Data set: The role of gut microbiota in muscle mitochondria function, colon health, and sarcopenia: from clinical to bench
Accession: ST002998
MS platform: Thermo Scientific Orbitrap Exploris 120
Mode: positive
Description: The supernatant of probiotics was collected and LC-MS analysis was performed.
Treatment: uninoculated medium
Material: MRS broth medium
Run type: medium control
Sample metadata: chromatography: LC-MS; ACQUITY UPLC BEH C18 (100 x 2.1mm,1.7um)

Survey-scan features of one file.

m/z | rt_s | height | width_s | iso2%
812.5 | 53 | 4.2e6 | 6 | -
615.1 | 53 | 3.2e6 | 7 | -
146.1 | 53 | 2.7e6 | 5 | -
209.1 | 53 | 2.1e6 | 5 | -
763.5 | 53 | 1.6e6 | 3 | -
71.7 | 53 | 1.3e6 | 4 | -
267.1 | 55 | 3.9e6 | 5 | -
621.1 | 55 | 3.8e6 | 19 | -
489.2 | 55 | 3.4e6 | 5 | -
259.1 | 55 | 3.2e6 | 6 | -
930.6 | 55 | 2.1e6 | 10 | -
626.4 | 55 | 1.7e6 | 15 | -
972.6 | 55 | 1.5e6 | 5 | -
227.1 | 55 | 1.2e6 | 4 | -
640.1 | 55 | 1.2e6 | 14 | -
973.1 | 55 | 1.1e6 | 6 | -
757.5 | 55 | 1.1e6 | 7 | -
923.6 | 55 | 6.4e6 | 10 | -
857.1 | 55 | 5.4e6 | 5 | -
922.6 | 55 | 5.1e6 | 9 | -
935.6 | 55 | 5.1e6 | 8 | -
924.1 | 55 | 4.9e6 | 7 | -
808.5 | 55 | 4.6e6 | 9 | -
282.1 | 55 | 4.5e6 | 4 | -
852.0 | 55 | 4.0e6 | 9 | -
887.6 | 55 | 3.9e6 | 9 | -
622.1 | 55 | 3.8e6 | 11 | -
866.1 | 55 | 3.8e6 | 8 | -
851.5 | 55 | 3.7e6 | 7 | -
888.1 | 55 | 3.4e6 | 17 | -
228.1 | 55 | 3.2e6 | 5 | -
82.3 | 55 | 3.2e6 | 4 | -
946.1 | 55 | 3.1e6 | 5 | -
615.4 | 55 | 2.7e6 | 7 | -
598.1 | 55 | 2.6e6 | 5 | -
801.4 | 55 | 2.5e6 | 6 | -
822.5 | 55 | 2.0e6 | 6 | -
86.8 | 55 | 1.9e6 | 8 | -
104.1 | 55 | 1.9e6 | 11 | -
639.4 | 55 | 1.6e6 | 7 | -
290.2 | 55 | 1.5e6 | 5 | -
106.5 | 55 | 1.2e6 | 13 | -
211.1 | 56 | 6.4e6 | 6 | -
644.8 | 56 | 3.7e6 | 9 | -
909.6 | 56 | 2.4e6 | 10 | -
910.1 | 56 | 2.4e6 | 5 | -
886.2 | 56 | 1.3e6 | 3 | -
621.7 | 57 | 5.7e6 | 7 | -
96.8 | 57 | 1.6e6 | 5 | -
371.2 | 57 | 7.2e6 | 9 | -
413.2 | 57 | 6.2e6 | 6 | -
923.1 | 57 | 5.0e6 | 7 | -
621.4 | 57 | 4.7e6 | 10 | -
936.1 | 57 | 4.5e6 | 5 | -
938.6 | 57 | 3.3e6 | 6 | -
852.5 | 57 | 2.4e6 | 5 | -
960.6 | 57 | 2.3e6 | 5 | -
624.7 | 57 | 2.2e6 | 3 | -
661.1 | 57 | 2.1e6 | 5 | -
612.4 | 57 | 2.0e6 | 26 | -
431.7 | 57 | 1.8e6 | 7 | -
71.7 | 57 | 1.8e6 | 13 | -
701.4 | 57 | 1.8e6 | 6 | -
640.4 | 57 | 1.7e6 | 5 | -
214.1 | 57 | 1.4e6 | 9 | -
120.0 | 57 | 1.0e6 | 5 | -
745.4 | 58 | 4.8e6 | 7 | -
761.4 | 58 | 2.8e6 | 7 | -
82.3 | 58 | 2.0e6 | 3 | -
223.1 | 58 | 1.5e6 | 7 | -
733.0 | 58 | 1.4e6 | 7 | -
435.8 | 58 | 1.3e6 | 3 | -
611.7 | 58 | 1.2e6 | 14 | -
108.1 | 58 | 7.3e5 | 25 | -
157.1 | 59 | 1.1e6 | 9 | -
434.3 | 59 | 8.4e6 | 2 | -
531.3 | 59 | 6.6e6 | 2 | -
947.6 | 59 | 4.7e6 | 3 | -
553.3 | 59 | 3.9e6 | 4 | -
925.6 | 59 | 2.9e6 | 3 | -
667.4 | 59 | 2.5e6 | 4 | -
681.8 | 59 | 2.5e6 | 3 | -
193.2 | 59 | 1.9e6 | 3 | -
1041.6 | 59 | 8.9e5 | 3 | -
175.1 | 60 | 8.5e6 | 3 | -
829.4 | 60 | 7.3e6 | 5 | 12
498.8 | 60 | 7.1e6 | 4 | -
151.1 | 60 | 5.2e6 | 3 | -
948.1 | 60 | 4.5e6 | 3 | -
970.1 | 60 | 4.3e6 | 3 | -
845.4 | 60 | 2.1e6 | 10 | -
1046.7 | 60 | 9.7e5 | 5 | -
789.4 | 61 | 4.1e6 | 7 | -
257.1 | 61 | 3.9e6 | 7 | -
786.5 | 61 | 3.1e6 | 24 | -
87.2 | 61 | 9.1e5 | 9 | -
646.4 | 61 | 3.4e6 | 9 | -
104.1 | 61 | 9.1e5 | 5 | -
636.4 | 62 | 5.8e6 | 20 | -
393.2 | 62 | 4.1e6 | 7 | -
